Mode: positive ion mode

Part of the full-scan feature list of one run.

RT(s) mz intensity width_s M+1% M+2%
34 158.965 7.0e1 3 - -
37 158.967 7.6e1 5 - -
43 640.890 4.5e2 4 - -
43 638.892 4.3e2 4 - -
43 200.977 3.7e2 5 - -
43 641.884 3.6e2 4 - -
43 669.842 3.2e2 3 - -
43 642.884 3.0e2 4 - -
43 384.933 2.2e2 4 - -
43 114.991 2.1e2 5 - -
43 415.886 1.4e2 4 - -
43 700.808 1.3e2 4 - -
43 702.798 1.1e2 4 - -
43 526.911 1.1e2 4 - -
43 527.891 1.0e2 3 - -
43 270.954 9.6e1 4 - -
43 412.928 9.0e1 4 - -
43 610.897 8.5e1 2 - -
43 557.866 8.2e1 4 - -
43 296.952 7.1e1 4 - -
43 756.857 6.8e1 3 - -
43 223.991 6.0e2 4 - -
43 182.965 5.0e2 4 - -
43 671.844 3.6e2 4 61 44
43 639.892 3.4e2 4 - -
43 213.920 3.4e2 5 - -
43 670.847 2.8e2 3 - -
43 382.934 2.4e2 4 - -
43 225.993 2.4e2 4 22 -
43 224.996 2.2e2 5 - -
43 184.966 1.7e2 4 23 -
43 183.969 1.6e2 4 - -
43 383.936 1.5e2 4 - -
43 151.039 1.4e2 5 - -
43 201.981 1.3e2 4 - -
43 524.910 1.2e2 4 - -
43 701.800 1.2e2 4 - -
43 385.926 1.1e2 4 - -
43 255.947 1.1e2 3 - -
43 555.863 1.0e2 4 - -
43 525.912 9.1e1 4 - -
43 612.897 8.9e1 4 - -
43 215.920 7.6e1 4 - -
43 110.267 6.8e1 3 - -
44 254.946 3.4e2 4 - -
44 140.965 3.3e2 6 17 -
44 111.012 3.0e2 5 - -
44 413.889 2.4e2 4 - -
44 128.024 1.5e2 5 - -
44 202.977 1.5e2 5 19 -
44 414.890 1.2e2 3 - -
44 613.876 9.1e1 4 - -
44 441.884 7.7e1 4 - -
44 256.950 7.2e1 4 - -
44 269.957 7.2e1 4 - -
44 244.875 7.1e1 4 - -
44 556.872 7.1e1 4 - -
44 112.009 3.2e2 5 6 -
44 268.955 1.5e2 5 - -
44 112.972 1.4e2 5 - -
44 299.906 1.3e2 5 - -
44 410.929 1.1e2 4 - -
44 214.923 9.5e1 3 - -
46 351.825 4.5e2 2 - -
46 320.870 1.0e3 2 - -
47 274.880 5.0e2 3 - -
47 190.917 1.7e2 3 - -
47 358.842 9.5e1 3 - -
47 526.765 2.1e2 3 - -
47 618.687 1.1e2 4 - -
48 290.850 2.3e3 3 - -
48 206.887 1.5e3 3 - -
48 292.852 7.0e2 4 - -
48 208.891 3.7e2 4 - -
48 380.772 2.7e2 2 - -
48 458.776 2.5e2 3 - -
48 542.736 2.2e2 3 - -
48 124.928 1.7e2 4 - -
48 632.660 1.5e2 2 - -
48 460.772 1.3e2 3 - -
48 548.698 1.2e2 2 - -
48 790.571 1.0e2 2 - -
48 294.853 9.5e1 3 - -
48 122.926 1.1e3 4 - -
48 792.575 8.9e1 3 - -
48 610.717 8.3e1 3 - -
48 776.589 7.6e1 3 - -
49 112.900 5.4e2 2 - -
49 204.875 2.9e2 3 - -
50 175.124 2.3e2 2 - -
50 296.073 1.8e2 3 - -
50 185.038 5.3e2 2 - -
50 184.079 1.4e2 3 - -
51 186.024 2.5e2 2 - -
51 258.116 2.2e2 3 - -
51 219.033 2.0e2 6 - -
51 305.141 9.6e1 2 - -
52 148.062 5.5e2 6 - -
52 215.025 1.7e2 3 - -
52 104.073 1.7e2 2 - -
52 102.057 1.4e2 4 - -
52 147.080 2.7e2 4 - -
52 203.058 1.0e2 4 - -
53 455.120 6.9e2 3 - -
54 138.056 3.9e2 2 - -
54 457.119 9.4e1 3 - -
55 293.069 3.7e2 3 - -
55 116.071 3.5e2 3 - -
55 247.051 1.0e2 5 - -
55 543.137 6.1e2 3 23 16
55 335.070 4.2e2 2 - -
55 490.185 3.6e2 3 17 -
55 127.041 2.2e2 4 - -
55 489.198 2.0e2 3 - -
55 123.058 1.3e2 2 - -
55 476.171 1.1e2 5 21 -
55 783.228 1.0e2 4 - -
55 527.165 8.6e1 3 - -
55 163.066 8.6e1 3 - -
55 441.109 6.9e1 3 - -
56 348.073 1.0e3 3 14 -
56 325.117 4.1e2 3 - -
56 707.227 1.8e2 4 35 -
56 127.042 1.8e2 4 - -
56 325.048 1.5e2 2 - -
56 145.053 1.3e2 2 - -
56 161.096 1.3e2 3 - -
56 484.123 1.1e2 4 - -
56 261.044 1.1e2 4 - -
56 514.137 8.5e1 4 - -
56 738.170 8.1e1 4 61 -
56 136.067 7.4e1 3 - -
56 381.070 3.3e3 7 - -
56 365.108 8.4e2 4 - -
56 382.085 8.1e2 5 - -
56 383.085 6.2e2 5 17 -
56 723.205 4.8e2 3 25 12
56 263.021 3.7e2 9 - -
56 366.117 1.3e2 4 - -
56 643.177 1.1e2 4 - -
56 247.048 8.0e1 15 - -
57 460.207 2.8e2 3 - -
57 613.170 9.8e1 3 - -
57 673.181 7.8e1 3 - -
57 859.131 1.0e2 5 23 -
58 118.088 2.0e2 4 9 -
58 242.994 6.1e2 4 - -
58 517.009 1.4e2 6 - -
58 623.072 1.1e2 3 - -
58 169.018 8.1e1 4 - -
59 277.038 1.3e2 7 - -
59 280.955 9.1e1 4 - -
79 118.089 1.8e2 3 8 -
80 348.071 1.1e3 2 - -
80 349.079 1.7e2 3 - -
80 364.072 9.9e1 3 - -
80 277.037 9.6e1 7 - -
80 146.096 8.1e1 3 - -
80 136.064 6.7e1 3 - -
80 161.096 6.6e1 3 - -
85 150.062 1.4e2 6 - -
86 133.035 6.8e1 6 - -
89 242.995 1.9e2 8 - -
90 169.017 1.5e2 6 9 -
92 438.989 9.4e1 7 27 40
92 139.006 1.5e2 6 9 -
92 437.980 1.4e2 5 - -
93 393.987 1.8e2 6 17 -
93 129.021 1.4e2 8 - -
97 337.095 1.1e2 8 24 -
107 165.056 4.5e2 11 - -
107 123.045 4.1e2 5 - -
107 166.064 7.3e1 7 - -
108 643.178 3.3e2 3 22 -
108 322.087 4.3e2 3 26 -
108 514.132 1.0e2 3 - -
108 323.090 7.6e1 3 - -
108 330.065 7.4e1 3 - -
108 130.053 7.1e1 6 - -
109 332.138 1.9e2 4 - -
111 229.158 7.6e1 6 - -
112 101.025 1.1e2 5 - -
112 183.090 7.9e1 5 - -
113 182.083 5.5e2 6 - -
113 307.082 4.0e2 4 32 -
113 613.166 3.5e2 3 28 12
113 484.123 1.3e2 4 - -
113 355.078 6.7e1 5 - -
113 136.078 1.6e2 6 - -
117 132.102 4.2e2 4 - -
117 348.075 3.1e2 3 - -
118 269.113 3.2e2 4 - -
119 136.064 3.0e2 4 12 -
123 152.061 1.3e2 4 - -
123 133.109 8.1e1 4 - -
123 284.104 7.4e1 3 - -
126 346.118 1.7e2 4 18 -
127 334.167 8.5e1 4 - -
130 229.158 1.4e2 6 - -
131 261.151 7.3e1 4 - -
132 261.148 8.4e1 5 - -
144 217.158 7.7e1 3 - -
150 349.999 2.6e2 2 - -
153 167.094 2.0e2 3 - -
153 121.089 1.4e2 4 - -
153 131.054 8.8e1 3 - -
153 121.087 1.4e2 4 - -
155 137.064 6.7e1 4 - -
156 368.106 7.5e1 4 - -
158 384.120 8.2e1 3 - -
159 370.005 7.1e1 5 - -
160 281.156 1.5e2 3 - -
164 219.138 2.1e2 3 - -
171 203.143 1.3e2 3 18 -
171 233.155 1.2e2 3 - -
171 219.055 8.6e1 8 - -
175 474.177 6.7e2 3 26 6
182 298.101 3.0e2 3 17 -
186 229.159 9.3e1 7 21 -
186 235.151 8.7e1 4 - -
188 265.159 6.8e1 3 - -
188 448.196 9.5e2 3 24 -
192 205.099 4.4e2 3 - -
192 413.146 1.2e2 3 - -
192 189.078 1.2e2 4 16 -
193 307.172 1.3e2 5 22 -
193 483.048 7.4e1 3 - -
194 406.137 6.9e1 3 - -
196 561.249 2.5e2 2 - -
198 359.231 1.1e2 3 - -
201 231.175 2.5e2 3 - -
201 757.227 7.5e1 3 51 -
208 693.088 1.1e2 3 - -
208 787.236 9.6e1 3 - -
211 611.164 1.2e2 4 - -
214 438.191 8.9e1 2 - -
216 582.158 2.1e3 3 24 6
216 1161.307 3.0e2 3 50 17
216 608.107 7.8e1 3 - -
217 580.149 1.4e2 4 - -
217 613.142 1.3e2 4 - -
217 581.146 5.0e3 3 - -
217 693.085 2.0e2 4 35 23
217 579.138 1.0e2 3 - -
217 563.147 9.3e1 4 - -
218 436.179 1.7e2 12 23 -
218 438.191 1.1e2 4 - -
219 177.059 1.7e2 4 - -
223 401.166 9.9e1 4 - -
227 595.172 2.9e2 3 31 17
227 743.202 6.8e1 6 - -
228 581.139 5.9e3 5 - -
228 582.157 2.0e3 6 27 6
228 1161.310 2.3e2 3 48 -
229 580.145 1.5e2 7 - -
230 406.170 1.5e2 12 - -
231 1161.300 3.1e2 3 56 21
231 408.186 1.1e2 4 - -
231 634.068 8.1e1 4 - -
231 1214.213 7.6e1 5 100 -
232 245.188 2.1e2 3 - -
232 563.145 1.8e2 7 - -
232 613.151 1.1e2 7 - -
233 566.161 2.2e3 3 24 -
233 547.148 1.8e2 4 - -
233 1130.317 7.3e1 3 - -
234 233.088 1.0e2 3 - -
234 723.094 1.6e2 3 - -
234 385.135 7.3e1 3 - -
235 612.169 2.9e3 3 23 7
235 1221.326 1.7e2 3 - -
235 665.086 1.3e2 4 - -
235 209.159 8.9e1 2 - -
236 449.113 2.5e2 3 23 -
236 610.157 2.1e2 3 - -
236 664.079 1.5e2 4 - -
236 643.160 1.4e2 2 28 -
236 609.153 1.0e2 3 - -
236 1274.238 9.4e1 2 119 -
238 757.223 1.0e2 5 32 -
238 727.214 8.6e1 3 - -
240 595.170 5.5e2 3 30 7
242 209.159 6.9e1 3 - -
242 652.815 1.9e2 3 73 -
244 566.161 2.0e3 3 23 5
244 245.190 2.4e2 4 - -
244 547.152 1.7e2 3 - -
245 339.075 5.2e2 3 31 -
245 727.212 2.4e2 4 42 10
246 787.238 1.4e2 3 - -
247 449.104 2.3e3 3 - -
247 450.115 5.9e2 3 26 -
247 151.041 7.7e1 3 - -
248 448.101 8.5e1 4 - -
249 618.076 8.8e1 4 - -
250 566.161 2.9e3 4 23 5
250 547.149 3.5e2 4 - -
250 1129.314 2.0e2 3 62 21
250 1693.467 1.3e2 3 75 49
250 1182.232 1.1e2 3 - -
250 592.116 8.6e1 3 45 -
251 181.056 6.7e1 3 - -
254 757.227 7.6e1 3 33 19
255 236.184 5.1e2 3 - -
257 596.174 3.6e3 4 23 5
257 433.118 4.3e2 4 25 -
257 1242.245 1.5e2 2 80 -
257 649.089 1.5e2 4 34 29
258 648.085 2.0e2 3 - -
260 480.225 1.0e3 3 30 8
260 481.225 3.1e2 3 - -
263 179.078 1.4e2 4 - -
263 757.199 7.3e3 3 33 9
263 565.162 2.7e2 4 30 -
263 179.074 1.4e2 3 - -
265 787.212 6.2e3 3 36 10
265 626.185 3.5e3 3 22 5
265 482.240 7.9e2 3 28 -
265 463.128 2.2e2 3 24 -
265 1411.391 1.1e2 2 68 38
266 678.094 1.3e2 4 67 -
266 819.206 7.6e1 4 - -
266 1302.272 7.1e1 4 80 -
268 480.224 9.1e2 3 30 -
269 579.176 8.4e1 8 - -
270 771.221 8.4e1 3 34 -
270 496.217 8.2e1 3 - -
270 482.242 5.0e2 3 29 5
270 801.230 1.0e2 2 - -
271 683.149 1.8e3 3 29 -
271 653.144 2.0e2 3 - -
272 715.142 1.4e2 3 - -
272 682.145 6.8e1 4 - -
272 279.176 1.4e2 3 - -
272 579.184 7.2e1 3 - -
273 433.116 6.2e2 3 - -
274 158.966 1.1e2 29 12 -
274 757.212 9.6e1 4 - -
275 787.216 1.1e2 3 47 -
277 347.174 9.7e1 3 16 -
279 669.172 1.6e2 3 41 10
279 503.193 1.3e3 3 29 6
279 311.132 3.4e2 3 - -
279 341.143 2.8e2 3 23 -
279 323.131 2.4e2 3 28 -
279 538.233 2.1e2 3 - -
279 358.146 1.1e2 3 - -
280 757.206 3.8e2 3 46 15
280 593.157 1.9e2 4 - -
281 147.046 3.1e2 3 17 -
281 787.214 1.6e2 3 - -
281 165.058 8.6e1 3 - -
283 463.127 5.9e2 3 25 7
284 449.111 4.5e2 3 24 -
285 655.192 9.9e1 2 - -
287 801.244 8.4e1 3 - -
289 577.161 7.9e1 13 - -
290 147.047 1.2e2 3 - -
291 802.235 4.4e3 3 25 5
292 741.207 4.9e3 3 34 10
292 177.059 9.0e1 5 11 -
292 493.136 9.9e2 3 27 7
292 331.082 9.0e2 3 - -
292 332.090 2.1e2 3 - -
292 1541.431 9.9e1 3 85 -
293 772.221 5.4e3 4 24 5
293 825.138 1.1e2 4 42 -
293 824.135 1.1e2 4 - -
294 385.135 1.8e2 3 - -
295 655.192 9.8e2 3 29 10
295 347.080 2.6e2 3 - -
295 509.135 1.8e2 2 - -
300 671.196 2.5e2 5 - -
302 639.195 2.6e3 3 29 7
302 569.322 6.7e1 2 29 -
302 209.156 6.7e1 2 - -
303 609.188 1.9e2 3 - -
303 655.193 1.5e2 3 - -
305 347.081 2.0e2 3 - -
305 509.134 1.7e2 3 - -
306 577.159 9.0e2 3 29 8
307 625.181 6.4e2 3 30 8
307 741.209 7.6e2 3 29 -
309 801.230 2.9e2 3 46 15
310 771.220 7.9e2 4 38 11
311 639.198 1.1e2 3 - -
311 799.176 8.9e1 4 - -
312 503.195 7.0e1 2 - -
314 353.092 7.3e1 7 - -
315 401.165 7.4e1 5 - -
316 859.198 1.6e3 3 40 12
316 891.185 8.5e1 4 - -
318 985.268 2.3e3 3 42 12
318 495.148 4.3e2 4 20 -
318 1038.181 1.1e2 2 84 45
318 492.131 1.3e2 4 - -
318 331.084 1.2e2 5 - -
318 588.083 6.7e1 5 32 35
319 829.189 1.3e2 6 40 -
319 955.256 6.9e1 3 - -
